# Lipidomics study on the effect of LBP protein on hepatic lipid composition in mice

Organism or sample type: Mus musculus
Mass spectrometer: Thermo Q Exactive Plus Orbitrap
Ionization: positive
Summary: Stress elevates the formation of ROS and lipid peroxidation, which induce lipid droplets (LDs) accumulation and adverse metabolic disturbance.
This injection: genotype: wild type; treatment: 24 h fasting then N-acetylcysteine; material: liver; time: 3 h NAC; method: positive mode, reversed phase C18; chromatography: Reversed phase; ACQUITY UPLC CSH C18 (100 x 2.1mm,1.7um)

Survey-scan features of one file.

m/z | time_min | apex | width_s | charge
853.6760 | 11.34 | 1.3e6 | 6 | 1
738.6015 | 11.34 | 1.2e6 | 5 | -
990.7458 | 11.34 | 1.0e6 | 6 | -
768.5878 | 11.34 | 9.7e5 | 10 | 1
782.6494 | 11.34 | 6.7e5 | 6 | -
688.6328 | 11.34 | 4.6e5 | 6 | -
835.6639 | 11.36 | 9.2e5 | 6 | 1
932.7032 | 11.36 | 6.3e5 | 5 | 1
948.7989 | 11.36 | 5.7e5 | 40 | -
805.6775 | 11.38 | 4.1e6 | 7 | 1
683.5008 | 11.38 | 3.5e6 | 7 | 1
690.6030 | 11.38 | 3.4e6 | 7 | 1
648.5555 | 11.38 | 2.0e6 | 8 | 1
904.8288 | 11.38 | 2.0e6 | 39 | -
645.5443 | 11.38 | 1.6e6 | 6 | 1
653.5117 | 11.38 | 1.2e6 | 7 | 1
964.7284 | 11.38 | 6.1e5 | 5 | -
363.2886 | 11.38 | 4.9e5 | 12 | -
828.5495 | 11.38 | 4.6e5 | 15 | 1
827.6590 | 11.38 | 4.1e5 | 5 | -
1286.0449 | 11.38 | 4.0e5 | 6 | -
795.6348 | 11.40 | 5.2e6 | 7 | 1
772.6209 | 11.40 | 4.5e6 | 9 | -
830.6041 | 11.40 | 2.9e6 | 7 | 1
603.4956 | 11.40 | 1.7e6 | 8 | 1
824.6118 | 11.40 | 1.5e6 | 12 | 1
674.5712 | 11.40 | 1.0e6 | 8 | 1
598.5409 | 11.40 | 9.3e5 | 8 | 1
679.5266 | 11.40 | 6.1e5 | 5 | -
858.6923 | 11.40 | 5.9e5 | 6 | -
840.6457 | 11.42 | 7.9e6 | 8 | 1
822.6351 | 11.42 | 3.3e6 | 5 | 1
826.5705 | 11.42 | 2.6e6 | 6 | 1
1265.8435 | 11.42 | 1.1e6 | 6 | 1
862.6267 | 11.42 | 8.3e5 | 10 | -
929.8344 | 11.42 | 6.4e5 | 39 | -
856.5809 | 11.42 | 6.2e5 | 19 | 1
833.5875 | 11.42 | 4.6e5 | 20 | -
881.7541 | 11.42 | 3.8e5 | 36 | -
878.6619 | 11.42 | 3.7e5 | 6 | -
